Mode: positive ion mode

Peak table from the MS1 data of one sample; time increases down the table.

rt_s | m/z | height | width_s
82 | 157.011 | 1.5e1 | 4
83 | 465.990 | 2.5e1 | 3
83 | 191.015 | 2.3e1 | 3
83 | 134.040 | 1.5e1 | 7
84 | 229.152 | 1.3e1 | 5
84 | 116.068 | 4.4e0 | 7
84 | 102.057 | 9.1e0 | 6
85 | 130.970 | 1.8e1 | 5
85 | 145.014 | 1.3e1 | 3
85 | 104.053 | 4.4e1 | 5
85 | 173.053 | 4.1e0 | 3
86 | 271.957 | 1.0e1 | 4
86 | 104.056 | 3.2e1 | 5
86 | 123.057 | 1.7e1 | 4
86 | 154.966 | 6.9e0 | 4
87 | 113.026 | 4.5e1 | 4
87 | 406.986 | 1.5e1 | 4
87 | 259.972 | 1.0e1 | 3
88 | 462.979 | 5.0e1 | 4
88 | 320.142 | 1.7e1 | 6
88 | 257.947 | 1.0e1 | 4
89 | 421.023 | 2.5e1 | 4
89 | 187.024 | 2.3e1 | 5
89 | 189.043 | 1.1e1 | 13
89 | 147.079 | 1.3e1 | 4
90 | 452.983 | 3.1e1 | 4
90 | 244.996 | 2.3e1 | 5
90 | 245.946 | 7.1e0 | 4
90 | 134.048 | 7.1e0 | 4
91 | 141.019 | 4.1e1 | 8
91 | 435.978 | 1.7e1 | 4
91 | 544.075 | 1.3e1 | 4
91 | 130.972 | 1.0e1 | 4
91 | 409.025 | 4.8e1 | 6
91 | 148.054 | 1.9e1 | 2
91 | 392.984 | 1.7e1 | 4
92 | 277.031 | 2.3e1 | 3
92 | 694.900 | 1.4e1 | 4
92 | 535.941 | 4.1e0 | 6
92 | 442.985 | 2.3e1 | 3
93 | 147.033 | 3.9e1 | 5
93 | 264.962 | 9.1e0 | 3
93 | 335.950 | 3.6e1 | 4
93 | 263.012 | 1.1e1 | 5
93 | 314.974 | 8.1e0 | 5
94 | 148.059 | 1.7e1 | 5
94 | 227.945 | 6.1e0 | 6
94 | 406.153 | 1.6e1 | 4
95 | 229.156 | 3.2e1 | 7
95 | 263.958 | 3.2e1 | 10
95 | 291.959 | 2.3e1 | 8
95 | 104.109 | 1.2e1 | 4
95 | 175.111 | 1.1e1 | 5
95 | 292.967 | 9.1e0 | 4
96 | 322.090 | 3.0e1 | 9
96 | 114.973 | 1.0e1 | 7
96 | 115.042 | 5.1e0 | 5
96 | 128.953 | 2.1e1 | 7
97 | 406.146 | 1.6e1 | 3
97 | 187.100 | 8.9e0 | 5
97 | 158.964 | 3.9e1 | 6
97 | 293.899 | 4.1e0 | 5
98 | 143.961 | 1.9e1 | 11
98 | 150.075 | 7.7e0 | 3
99 | 106.054 | 4.1e0 | 4
99 | 153.043 | 1.2e1 | 4
99 | 349.060 | 5.1e0 | 6
100 | 337.589 | 3.8e1 | 5
100 | 141.962 | 4.8e1 | 8
100 | 250.045 | 6.1e0 | 3
100 | 128.034 | 4.1e0 | 4
101 | 348.073 | 3.2e1 | 5
101 | 129.022 | 1.9e1 | 5
101 | 102.055 | 6.1e0 | 4
101 | 673.167 | 2.3e1 | 3
101 | 211.969 | 2.2e1 | 6
101 | 140.961 | 7.1e0 | 4
101 | 341.011 | 4.1e0 | 4
102 | 114.969 | 1.1e1 | 5
102 | 143.047 | 1.0e1 | 3
102 | 256.965 | 1.7e1 | 5
104 | 229.159 | 2.0e1 | 5
104 | 158.006 | 1.1e1 | 6
105 | 128.955 | 2.6e1 | 10
105 | 104.112 | 9.1e0 | 5
105 | 183.083 | 5.1e0 | 6
106 | 121.065 | 3.6e1 | 5
106 | 127.042 | 2.2e1 | 3
106 | 115.972 | 4.1e0 | 5
106 | 160.106 | 1.1e1 | 3
106 | 349.962 | 9.1e0 | 3
106 | 116.073 | 5.1e0 | 2
106 | 114.074 | 4.4e0 | 4
107 | 182.081 | 4.2e1 | 4
107 | 323.580 | 2.1e1 | 4
108 | 538.132 | 3.5e1 | 2
108 | 278.573 | 1.6e1 | 4
108 | 257.570 | 1.3e1 | 3
108 | 348.537 | 1.3e1 | 4
108 | 361.002 | 1.0e1 | 5
